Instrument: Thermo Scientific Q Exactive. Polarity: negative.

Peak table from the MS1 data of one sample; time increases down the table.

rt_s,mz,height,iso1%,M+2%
1059,109.030,6.7e4,-,-
1059,165.067,6.4e4,-,-
1059,219.087,5.4e4,-,-
1059,153.067,4.9e4,-,-
1059,118.051,4.7e4,-,-
1059,110.025,4.6e4,-,-
1059,142.051,4.4e4,-,-
1059,139.020,4.1e4,-,-
1059,141.067,3.7e4,-,-
1059,153.017,3.7e4,-,-
1059,202.072,3.2e4,-,-
1060,97.041,5.5e4,-,-
1060,194.819,4.0e4,-,-
1061,130.061,2.8e5,-,-
1061,124.052,2.6e5,-,-
1061,269.212,2.5e5,-,-
1061,271.228,1.8e5,-,-
1061,297.243,1.6e5,-,-
1061,99.047,1.2e5,-,-
1061,213.150,1.1e5,-,-
1061,125.036,9.8e4,-,-
1061,151.051,8.5e4,-,-
1061,299.202,8.3e4,-,-
1061,224.166,7.7e4,-,-
1061,199.134,7.6e4,-,-
1061,110.036,5.4e4,-,-
1061,139.051,5.4e4,-,-
1061,148.063,4.5e4,-,-
1061,164.035,4.4e4,-,-
1061,107.036,4.1e4,-,-
1061,112.051,4.1e4,-,-
1061,227.165,3.5e4,-,-
1061,235.182,3.4e4,-,-
1062,389.291,3.2e5,-,-
1062,346.260,8.0e4,-,-
1062,174.962,4.5e4,-,-
1062,417.322,4.5e4,-,-
1062,127.051,3.6e4,-,-
1065,76.970,3.5e5,-,-
1066,157.006,1.2e5,-,-
